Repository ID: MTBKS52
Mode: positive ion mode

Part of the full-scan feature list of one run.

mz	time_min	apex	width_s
110.021	6.20	1.6e1	24
185.988	6.20	1.6e1	5
801.231	6.21	1.2e1	8
557.171	6.22	5.3e1	4
823.337	6.22	1.7e1	3
342.313	6.22	4.6e1	6
145.930	6.22	8.1e0	3
479.140	6.23	7.7e0	3
112.021	6.24	2.2e1	14
115.077	6.25	2.2e1	3
149.957	6.26	9.1e0	6
130.970	6.27	3.6e1	20
111.989	6.27	2.1e1	5
316.163	6.27	1.2e1	3
689.218	6.27	4.9e1	5
115.967	6.27	1.6e1	5
171.996	6.27	1.3e1	2
113.970	6.28	5.0e1	6
159.970	6.29	1.0e1	5
179.147	6.30	3.6e1	5
399.204	6.30	2.9e1	4
161.137	6.30	2.1e1	5
128.956	6.31	4.5e1	39
186.962	6.32	3.6e1	5
171.999	6.32	9.6e0	4
669.187	6.33	5.2e1	6
102.094	6.33	2.1e1	27
493.139	6.33	8.0e0	4
209.092	6.33	6.1e0	5
475.130	6.34	2.1e1	3
478.153	6.35	4.6e1	4
442.272	6.36	3.6e1	5
177.057	6.38	2.1e1	5
824.297	6.38	4.8e1	3
778.238	6.38	4.4e1	4
111.984	6.38	1.4e1	9
810.278	6.39	2.9e1	5
849.243	6.39	7.6e0	5
149.134	6.41	9.1e0	6
149.956	6.41	7.1e0	4
130.009	6.42	6.1e0	5
866.281	6.43	8.1e0	4
182.991	6.44	2.6e1	5
114.979	6.44	8.1e0	4
130.971	6.44	3.3e1	6
112.960	6.45	1.3e1	5
729.213	6.46	2.8e1	5
158.000	6.46	1.1e1	4
114.971	6.47	1.0e1	3
102.093	6.48	2.3e1	14
112.019	6.49	2.5e1	8
111.981	6.49	1.4e1	4
159.968	6.49	9.1e0	4
331.090	6.49	8.1e0	4
201.011	6.51	2.3e1	10
169.981	6.53	1.5e1	6
155.000	6.54	3.2e1	4
115.965	6.54	1.7e1	7
140.993	6.54	7.1e0	5
143.960	6.55	1.4e1	4
158.003	6.55	1.2e1	5
186.962	6.55	2.8e1	10
185.992	6.55	1.6e1	6
110.022	6.55	1.5e1	6
112.967	6.59	7.2e0	5
761.230	6.60	1.0e1	4
158.009	6.60	1.3e1	4
241.891	6.63	1.0e1	5
145.934	6.63	8.3e0	3
100.511	6.65	1.3e1	13
182.984	6.68	2.2e1	4
158.004	6.68	1.6e1	3
102.096	6.69	2.5e1	2
112.017	6.70	2.5e1	8
111.989	6.71	1.6e1	4
139.994	6.71	8.1e0	3
100.015	6.74	9.1e0	4
821.229	6.75	2.0e1	5
137.980	6.75	6.1e0	5
112.965	6.76	1.3e1	4
165.986	6.76	6.1e0	5
110.021	6.77	1.7e1	6
130.010	6.78	1.1e1	3
142.966	6.79	1.2e1	3
111.519	6.79	9.1e0	6
877.279	6.80	1.5e1	4
159.967	6.80	9.5e0	7
117.964	6.80	7.1e0	6
128.955	6.81	4.4e1	22
115.968	6.83	1.8e1	8
102.094	6.84	2.3e1	25
169.982	6.85	1.4e1	4
159.975	6.87	9.1e0	3
155.005	6.87	3.2e1	15
171.993	6.87	9.1e0	6
158.009	6.93	1.4e1	7
110.021	6.97	2.0e1	13
145.938	6.98	1.1e1	5
186.960	6.98	3.2e1	18
557.171	6.98	1.7e1	4
